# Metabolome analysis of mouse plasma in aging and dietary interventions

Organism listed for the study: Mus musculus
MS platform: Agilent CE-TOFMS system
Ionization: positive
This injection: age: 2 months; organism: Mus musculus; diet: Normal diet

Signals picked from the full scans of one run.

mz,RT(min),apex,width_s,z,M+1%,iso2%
66.465,21.64,5.4e3,7,-,-,-
64.018,21.64,3.3e3,17,-,-,-
297.239,21.64,2.7e3,9,-,-,-
87.082,21.65,2.7e3,18,-,-,-
165.014,21.65,2.6e3,19,-,-,-
311.261,21.66,4.6e3,7,-,-,-
182.033,21.66,3.2e3,15,-,-,-
134.997,21.67,7.5e3,119,-,-,-
153.035,21.67,7.1e3,8,-,-,-
219.054,21.67,6.5e3,223,-,-,-
135.027,21.67,4.5e3,11,-,-,-
68.018,21.67,4.0e3,8,-,-,-
66.870,21.67,3.5e3,5,-,-,-
67.285,21.67,2.6e3,5,-,-,-
111.995,21.67,2.6e3,5,-,-,-
66.700,21.69,4.3e3,6,-,-,-
116.996,21.70,5.4e3,11,-,-,-
385.291,21.70,2.8e3,22,-,-,-
66.230,21.72,8.2e3,4,-,-,-
66.785,21.72,3.9e3,5,-,-,-
182.038,21.72,3.2e3,7,-,-,-
267.234,21.74,2.6e3,10,-,-,-
65.846,21.80,1.2e4,5,-,-,-
66.206,21.80,9.6e3,5,-,-,-
107.072,21.81,3.6e3,15,-,-,-
93.050,21.81,3.5e3,33,-,-,-
66.024,21.84,9.1e3,4,-,-,-
64.018,21.85,3.4e3,111,-,-,-
68.072,21.87,2.8e3,8,-,-,-
107.069,21.89,3.8e3,11,-,-,-
67.314,21.89,2.6e3,5,-,-,-
66.324,21.90,6.9e3,5,-,-,-
162.990,21.90,5.2e3,31,-,-,-
84.962,21.90,3.5e3,19,-,-,-
135.027,21.90,3.5e3,14,-,-,-
83.149,21.91,2.7e3,24,-,-,-
66.903,21.95,3.5e3,5,-,-,-
84.077,21.95,2.6e3,173,-,-,-
65.972,21.98,9.3e3,4,-,-,-
66.587,22.00,4.9e3,3,-,-,-
153.031,22.01,6.9e3,9,-,-,-
116.996,22.01,5.0e3,9,-,-,-
107.072,22.04,3.4e3,13,-,-,-
66.024,22.05,9.0e3,5,-,-,-
297.245,22.05,2.6e3,8,-,-,-
425.213,22.06,6.5e3,19,1,28,-
66.469,22.07,5.6e3,7,-,-,-
135.023,22.08,3.2e3,6,-,-,-
66.983,22.10,3.3e3,7,-,-,-
93.053,22.10,3.1e3,6,-,-,-
67.342,22.10,2.7e3,11,-,-,-
297.239,22.11,2.7e3,7,-,-,-
182.033,22.14,3.4e3,17,-,-,-
162.991,22.15,4.0e3,5,-,-,-
66.540,22.17,5.0e3,11,-,-,-
93.049,22.18,3.0e3,17,-,-,-
162.995,22.20,3.7e3,4,-,-,-
457.353,22.20,3.1e3,134,-,-,-
182.038,22.20,3.1e3,6,-,-,-
182.033,22.25,3.4e3,13,-,-,-
107.069,22.26,3.7e3,7,-,-,-
425.220,22.29,6.6e3,5,-,-,-
158.089,22.31,3.4e3,1052,-,-,-
116.986,22.32,4.5e3,4,-,-,-
107.072,22.34,3.6e3,4,-,-,-
117.009,22.34,2.6e3,4,-,-,-
385.291,22.34,2.6e3,35,-,-,-
66.352,22.35,6.5e3,8,-,-,-
67.266,22.35,2.8e3,6,-,-,-
66.775,22.36,4.1e3,5,-,-,-
311.254,22.37,4.9e3,93,-,-,-
66.841,22.37,3.9e3,8,-,-,-
66.907,22.37,3.4e3,8,-,-,-
66.181,22.40,1.3e4,4,-,-,-
93.049,22.40,3.2e3,15,-,-,-
425.219,22.42,7.0e3,19,-,-,-
162.995,22.42,4.3e3,12,-,-,-
66.997,22.44,3.1e3,5,-,-,-
385.298,22.44,2.8e3,7,1,24,-
67.304,22.45,2.8e3,5,-,-,-
153.031,22.46,7.2e3,34,-,-,-
116.996,22.46,4.9e3,7,-,-,-
66.531,22.47,5.1e3,9,-,-,-
297.239,22.47,2.9e3,11,-,-,-
66.441,22.48,5.6e3,5,-,-,-
87.081,22.48,2.9e3,29,-,-,-
67.276,22.48,2.8e3,4,-,-,-
65.930,22.56,9.7e3,6,-,-,-
66.206,22.57,9.9e3,9,-,-,-
66.024,22.58,8.9e3,22,-,-,-
251.073,22.58,3.4e3,1463,-,-,-
66.794,22.59,3.9e3,6,-,-,-
182.033,22.60,3.3e3,19,-,-,-
83.149,22.60,2.7e3,27,-,-,-
67.276,22.61,2.8e3,5,-,-,-
162.995,22.64,3.8e3,6,-,-,-
66.964,22.64,3.2e3,10,-,-,-
68.998,22.66,5.5e3,115,-,-,-
107.072,22.66,3.6e3,26,-,-,-
93.052,22.66,2.9e3,11,-,-,-
153.035,22.67,6.4e3,7,-,-,-
297.239,22.67,2.6e3,13,-,-,-
67.266,22.68,2.8e3,5,-,-,-
65.996,22.71,9.0e3,9,-,-,-
66.775,22.72,3.9e3,7,-,-,-
93.049,22.72,3.4e3,7,-,-,-
75.081,22.74,6.1e3,235,-,-,-
66.296,22.75,7.2e3,7,-,-,-
165.021,22.76,2.6e3,12,-,-,-
153.031,22.78,7.0e3,5,-,-,-
93.049,22.79,3.0e3,5,-,-,-
162.991,22.82,4.6e3,43,-,-,-
93.052,22.85,3.0e3,6,-,-,-
425.219,22.86,7.0e3,77,-,-,-
68.019,22.87,4.1e3,32,-,-,-
66.695,22.88,4.4e3,4,-,-,-
297.239,22.88,2.8e3,10,-,-,-
67.002,22.89,3.1e3,5,-,-,-
67.332,22.89,2.6e3,5,-,-,-
66.959,22.90,3.3e3,8,-,-,-
65.939,22.92,9.6e3,5,-,-,-
153.031,22.92,6.2e3,5,-,-,-
66.719,22.94,4.1e3,9,-,-,-
67.025,22.94,3.4e3,9,-,-,-
66.775,22.95,4.0e3,5,-,-,-
66.168,22.96,1.3e4,7,-,-,-
65.996,22.97,9.1e3,3,-,-,-
66.024,22.97,9.1e3,9,-,-,-
68.022,22.98,4.0e3,11,-,-,-
93.049,22.98,2.9e3,4,-,-,-
87.081,22.98,2.6e3,50,-,-,-
153.035,22.99,7.1e3,17,-,-,-
182.033,22.99,3.3e3,22,-,-,-
93.053,23.00,2.8e3,10,-,-,-
413.323,23.01,3.8e3,351,-,-,-
385.298,23.01,2.6e3,9,-,-,-
66.230,23.04,8.2e3,4,-,-,-
68.072,23.07,3.1e3,7,-,-,-
297.245,23.07,2.6e3,9,-,-,-
67.342,23.07,2.6e3,5,-,-,-
67.370,23.09,2.6e3,7,-,-,-
153.031,23.10,7.5e3,5,-,-,-
55.037,23.11,1.1e4,20,-,-,-
66.747,23.15,4.0e3,4,-,-,-
107.072,23.16,3.6e3,17,-,-,-
66.662,23.17,4.3e3,7,-,-,-
97.203,23.17,2.6e3,8,-,-,-
162.995,23.18,4.0e3,16,-,-,-
162.990,23.22,5.1e3,15,-,-,-
135.027,23.24,3.0e3,17,-,-,-
66.160,23.25,1.3e4,6,-,-,-
425.213,23.25,6.0e3,7,-,-,-
65.939,23.29,9.5e3,6,-,-,-
107.073,23.34,3.6e3,5,-,-,-
147.041,23.34,3.5e3,545,-,-,-
65.818,23.35,1.2e4,7,-,-,-
385.291,23.35,2.6e3,33,-,-,-
69.000,23.36,5.1e3,6,-,-,-
67.219,23.36,3.1e3,11,-,-,-
297.245,23.36,2.8e3,7,-,-,-
153.031,23.38,6.9e3,13,-,-,-
68.021,23.38,4.4e3,27,-,-,-
165.014,23.38,2.7e3,41,-,-,-
67.200,23.42,3.1e3,4,-,-,-
97.212,23.45,3.8e3,6,-,-,-
83.149,23.45,3.1e3,32,-,-,-
183.211,23.45,2.7e3,145,-,-,-
55.037,23.46,1.2e4,7,-,-,-
66.681,23.46,4.0e3,7,-,-,-
182.033,23.46,3.2e3,19,-,-,-
297.239,23.49,2.8e3,17,1,24,-
135.027,23.50,3.3e3,13,-,-,-
116.996,23.51,5.4e3,22,-,-,-
162.990,23.52,4.6e3,10,-,-,-
93.051,23.54,3.6e3,51,-,-,-
66.182,23.59,1.3e4,7,-,-,-
311.254,23.60,4.8e3,44,-,-,-
66.206,23.61,8.9e3,7,-,-,-
55.037,23.64,1.1e4,7,-,-,-
68.998,23.64,5.9e3,95,-,-,-
67.342,23.64,2.7e3,6,-,-,-
66.549,23.65,4.7e3,7,-,-,-
66.832,23.65,3.6e3,3,-,-,-
107.069,23.67,3.5e3,9,-,-,-
66.643,23.71,4.2e3,7,-,-,-
203.078,23.71,2.7e3,109,-,-,-
67.370,23.71,2.6e3,8,-,-,-
64.016,23.74,3.0e3,9,-,-,-
55.037,23.76,1.1e4,5,-,-,-
65.953,23.76,9.8e3,7,-,-,-
93.049,23.77,3.2e3,7,-,-,-
182.033,23.77,2.8e3,7,-,-,-
66.662,23.79,4.2e3,6,-,-,-
116.991,23.81,5.7e3,7,-,-,-
67.025,23.86,3.2e3,17,-,-,-
68.021,23.90,4.4e3,24,-,-,-
55.037,23.91,1.0e4,4,-,-,-
66.488,23.91,5.3e3,5,-,-,-
66.024,23.92,9.1e3,13,-,-,-
66.893,23.92,3.6e3,3,-,-,-
